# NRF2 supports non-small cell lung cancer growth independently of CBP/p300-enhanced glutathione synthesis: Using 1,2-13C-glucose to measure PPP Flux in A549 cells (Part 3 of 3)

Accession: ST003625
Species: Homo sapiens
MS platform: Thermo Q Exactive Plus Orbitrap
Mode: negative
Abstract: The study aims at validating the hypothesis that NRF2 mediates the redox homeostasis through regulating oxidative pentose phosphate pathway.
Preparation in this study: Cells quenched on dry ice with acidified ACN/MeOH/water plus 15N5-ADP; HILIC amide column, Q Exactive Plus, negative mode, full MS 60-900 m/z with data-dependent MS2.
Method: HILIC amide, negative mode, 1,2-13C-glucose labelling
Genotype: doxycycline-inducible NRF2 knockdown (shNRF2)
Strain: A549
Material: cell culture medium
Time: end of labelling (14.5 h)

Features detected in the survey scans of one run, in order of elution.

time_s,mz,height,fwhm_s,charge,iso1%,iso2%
189,116.967,1.6e5,4,-,-,-
189,146.045,9.9e4,2,-,-,-
189,164.071,8.4e5,6,1,12,-
189,182.031,2.8e5,2,-,-,-
189,250.981,2.6e5,44,-,-,-
189,183.138,1.1e5,3,-,-,-
189,128.034,1.9e5,3,-,-,-
189,216.030,1.8e5,3,-,-,-
189,171.065,6.6e5,2,-,-,-
189,127.075,1.4e5,3,-,-,-
189,200.986,1.2e5,2,-,-,-
190,187.097,1.8e5,4,-,-,-
190,401.078,1.2e5,13,-,-,-
190,96.968,1.2e5,8,-,-,-
190,127.025,1.1e5,3,-,-,-
190,87.019,9.8e4,9,-,-,-
191,212.090,1.5e5,4,-,-,-
191,292.891,1.5e5,7,-,-,-
191,290.894,1.2e5,31,-,-,-
192,82.028,1.9e5,56,-,-,-
192,60.019,2.5e5,1,-,-,-
192,248.846,2.3e5,5,-,-,-
192,200.056,1.4e5,2,-,-,-
193,148.905,1.0e5,15,-,-,-
193,62.003,2.2e5,2,-,-,-
193,249.102,2.1e5,3,-,-,-
193,171.873,1.9e5,94,-,-,-
193,116.969,1.5e5,2,-,-,-
193,221.081,9.3e4,3,-,-,-
194,116.933,2.9e5,5,-,-,-
194,60.019,2.4e5,2,-,-,-
194,125.899,2.1e5,9,-,-,-
194,249.097,2.0e5,3,-,-,-
194,116.967,1.4e5,3,-,-,-
194,76.969,8.8e4,13,-,-,-
194,135.970,5.8e5,58,-,-,-
194,99.924,2.8e5,8,-,-,-
194,116.923,1.6e5,2,-,-,-
195,217.011,1.6e5,2,-,-,-
195,201.534,1.2e5,3,-,-,-
195,118.926,6.1e5,10,-,-,-
195,248.847,2.2e5,8,-,-,-
195,116.886,1.6e5,3,-,-,-
195,404.078,1.2e5,2,-,-,-
195,339.327,8.3e4,8,-,-,-
195,134.046,6.6e5,22,-,-,-
195,116.933,3.1e5,5,-,-,-
196,216.036,1.9e5,5,-,-,-
196,217.029,7.3e5,6,-,-,-
196,302.000,1.3e5,3,-,-,-
196,288.076,1.1e5,7,-,-,-
196,308.099,1.1e5,2,-,-,-
196,227.960,8.5e4,2,-,-,-
196,269.088,8.5e4,5,-,-,-
196,143.034,1.4e5,7,-,-,-
196,295.920,1.2e5,11,-,-,-
197,179.055,7.2e5,6,1,9,-
197,116.923,1.4e5,13,-,-,-
197,141.070,8.4e4,3,-,-,-
197,113.023,2.2e5,8,-,-,-
197,249.101,2.1e5,4,-,-,-
197,161.045,1.8e5,6,-,-,-
197,116.969,1.6e5,2,-,-,-
197,262.989,9.5e4,2,-,-,-
197,71.013,3.2e5,7,-,-,-
197,99.924,2.2e5,1,-,-,-
197,95.979,8.2e4,9,-,-,-
197,125.899,1.9e5,4,-,-,-
198,99.924,2.3e5,2,-,-,-
198,60.014,1.0e5,2,-,-,-
198,278.981,9.2e4,7,-,-,-
198,121.040,3.4e5,7,-,-,-
198,60.031,1.5e5,3,-,-,-
199,131.034,6.1e5,3,-,-,-
199,217.011,1.9e5,3,-,-,-
199,169.876,4.8e5,59,-,-,-
199,60.019,2.5e5,2,-,-,-
199,187.009,1.5e5,8,-,-,-
199,141.021,8.7e4,4,-,-,-
200,249.096,1.4e5,1,-,-,-
200,171.065,5.3e5,5,-,-,-
200,121.039,3.6e5,1,-,-,-
200,60.001,1.6e5,8,-,-,-
200,99.924,2.1e5,1,-,-,-
200,196.909,1.4e5,9,-,-,-
200,216.900,8.5e4,8,-,-,-
200,116.933,3.4e5,3,-,-,-
200,350.860,2.5e5,35,1,34,-
200,200.986,8.5e4,2,-,-,-
201,112.954,5.9e5,73,-,-,-
201,125.899,2.1e5,4,-,-,-
201,156.943,2.0e5,14,-,-,-
201,274.880,1.6e5,27,-,-,-
201,116.933,2.9e5,1,-,-,-
201,217.011,1.9e5,4,-,-,-
201,202.025,1.7e5,24,-,-,-
201,249.100,2.2e5,3,-,-,-
201,116.968,1.5e5,4,-,-,-
201,60.018,1.0e5,1,-,-,-
202,60.019,2.7e5,3,-,-,-
202,60.014,1.1e5,8,-,-,-
202,142.050,8.4e4,5,-,-,-
203,391.908,1.9e5,15,-,-,-
203,125.899,1.8e5,5,-,-,-
203,116.923,1.5e5,6,-,-,-
203,99.924,2.8e5,3,-,-,-
203,192.911,3.9e5,38,-,-,-
203,137.034,2.6e5,17,-,-,-
203,433.068,2.1e5,9,1,27,-
203,224.027,1.4e5,7,2,30,-
203,312.023,9.4e4,11,-,-,-
203,244.093,2.0e5,3,-,-,-
203,116.886,1.6e5,3,-,-,-
204,116.933,3.2e5,2,-,-,-
204,217.011,1.9e5,4,-,-,-
204,121.039,6.3e5,4,-,-,-
204,311.020,5.0e5,10,-,-,-
204,170.990,1.1e5,3,-,-,-
204,60.014,1.0e5,4,-,-,-
205,99.924,2.5e5,2,-,-,-
205,60.019,2.2e5,1,-,-,-
205,219.007,2.2e5,63,-,-,-
205,237.951,2.0e5,35,-,-,-
205,116.888,1.2e5,2,-,-,-
205,248.850,1.5e5,2,-,-,-
205,116.034,1.4e5,8,-,-,-
205,148.905,1.1e5,20,-,-,-
205,60.001,1.0e5,1,-,-,-
205,187.097,5.1e5,3,1,14,-
205,116.933,2.9e5,3,-,-,-
205,125.899,2.1e5,6,-,-,-
205,60.031,1.7e5,3,-,-,-
205,148.043,1.6e5,3,-,-,-
205,141.069,1.3e5,3,-,-,-
205,217.106,9.2e4,12,-,-,-
206,121.039,6.0e5,2,1,7,-
206,314.930,4.3e5,33,-,-,-
206,169.874,1.3e5,25,-,-,-
206,76.969,1.0e5,13,-,-,-
206,237.091,9.1e4,2,-,-,-
206,116.923,1.3e5,5,-,-,-
207,256.961,1.8e5,26,-,-,-
207,99.924,2.4e5,3,-,-,-
207,61.971,2.2e5,3,-,-,-
207,148.969,1.0e5,7,-,-,-
207,124.983,1.0e5,15,-,-,-
207,216.899,8.8e4,4,-,-,-
207,313.931,1.0e6,38,-,-,-
207,248.846,2.1e5,3,-,-,-
207,148.043,1.6e5,3,-,-,-
207,315.928,1.5e5,19,-,-,-
207,141.010,1.5e5,7,-,-,-
207,272.062,9.5e4,5,-,-,-
207,216.994,8.7e4,6,-,-,-
207,201.025,1.3e6,65,-,-,-
207,124.006,2.7e5,2,-,-,-
207,392.907,9.8e4,11,-,-,-
207,325.311,8.5e4,8,-,-,-
208,216.992,1.3e5,15,-,-,-
208,360.976,1.1e5,3,-,-,-
208,408.067,8.9e4,7,-,-,-
208,216.030,2.6e5,17,-,-,-
208,85.003,1.3e5,23,-,-,-
208,199.987,1.1e5,9,-,-,-
208,134.046,6.1e5,7,-,-,-
208,112.984,5.1e5,36,-,-,-
208,116.933,3.5e5,5,-,-,-
208,125.899,2.4e5,3,-,-,-
208,217.011,1.9e5,3,-,-,-
208,116.923,1.3e5,3,-,-,-
208,368.871,9.6e4,17,-,-,-
209,159.938,3.6e5,63,-,-,-
209,249.101,1.8e5,4,-,-,-
209,141.010,1.5e5,3,-,-,-
209,116.968,1.4e5,6,-,-,-
209,112.998,1.0e5,3,-,-,-
209,374.992,3.7e5,36,-,-,-
209,174.992,2.0e5,56,-,-,-
209,116.923,1.2e5,5,-,-,-
209,347.545,9.5e4,5,-,-,-
210,116.887,1.1e5,3,-,-,-
210,60.019,2.6e5,2,-,-,-
210,115.075,2.2e5,56,-,-,-
210,60.001,1.6e5,2,-,-,-
210,217.048,2.3e5,5,-,-,-
210,99.924,2.1e5,4,-,-,-
210,347.043,1.9e5,13,-,-,-
210,217.011,1.8e5,4,-,-,-
210,140.963,1.4e5,3,-,-,-
210,110.023,1.1e5,14,-,-,-
211,271.094,1.5e5,6,-,-,-
211,223.080,1.3e5,4,-,-,-
211,167.082,1.2e5,6,-,-,-
211,221.070,1.2e5,3,-,-,-
211,219.044,1.1e5,5,-,-,-
211,217.106,9.8e4,5,-,-,-
211,197.048,9.0e4,7,-,-,-
211,181.070,6.1e5,5,1,7,-
211,141.070,1.9e5,5,-,-,-
211,244.068,1.4e5,5,-,-,-
